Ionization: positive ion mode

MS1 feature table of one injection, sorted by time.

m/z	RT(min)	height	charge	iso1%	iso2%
260.885	17.94	5.1e1	-	-	-
131.976	17.94	3.5e1	-	-	-
184.991	17.95	8.7e1	-	-	-
254.864	17.95	7.6e1	-	-	-
102.016	17.95	5.0e1	-	-	-
597.639	17.95	4.6e1	-	-	-
244.874	17.96	4.5e1	-	-	-
247.949	17.97	7.1e1	-	-	-
153.005	17.97	5.7e1	-	-	-
404.808	17.97	5.0e1	-	-	-
306.880	17.97	3.8e1	-	-	-
114.971	17.98	1.3e2	-	-	-
259.894	17.98	1.1e2	-	-	-
480.715	17.98	7.2e1	-	-	-
125.967	17.98	5.8e1	-	-	-
126.970	17.98	5.5e1	-	-	-
201.003	17.98	5.4e1	-	-	-
509.719	18.00	6.5e1	-	-	-
263.869	18.00	6.1e1	-	-	-
184.988	18.00	8.3e1	-	-	-
318.798	18.00	7.4e1	-	-	-
155.996	18.00	6.2e1	-	-	-
359.812	18.00	3.8e1	-	-	-
363.791	18.02	1.6e2	-	-	-
305.896	18.02	3.7e1	-	-	-
361.799	18.03	4.6e1	-	-	-
146.982	18.03	4.1e1	-	-	-
171.999	18.04	8.0e1	-	-	-
300.906	18.04	6.3e1	-	-	-
270.897	18.06	3.6e1	-	-	-
305.903	18.09	3.8e1	-	-	-
158.008	18.14	7.4e1	-	-	-
263.870	18.15	3.9e1	-	-	-
363.795	18.21	4.8e1	-	-	-
186.960	18.28	7.5e1	-	-	-
182.983	18.29	9.8e1	-	-	-
408.791	18.31	3.6e1	-	-	-
145.931	18.36	4.3e1	-	-	-
111.972	18.37	3.8e1	-	-	-
114.970	18.39	4.1e1	-	-	-
287.893	18.43	3.4e1	-	-	-
186.963	18.47	6.1e1	1	19	-
117.938	18.54	4.9e1	-	-	-
145.940	18.60	5.7e1	-	-	-
135.948	18.61	5.6e1	-	-	-
146.942	18.62	5.7e1	-	-	-
186.962	18.63	3.6e1	-	-	-
246.871	18.80	3.3e1	-	-	-
145.937	18.82	6.1e1	-	-	-
163.944	18.93	3.3e1	-	-	-
145.934	18.98	5.9e1	-	-	-
163.948	19.03	3.4e1	-	-	-
107.954	19.04	4.5e1	-	-	-
163.945	19.07	3.5e1	-	-	-
163.943	19.16	4.1e1	-	-	-
106.995	19.19	4.6e1	-	-	-
146.944	19.26	5.8e1	-	-	-
182.968	19.40	3.3e1	-	-	-
146.944	19.41	4.2e1	-	-	-
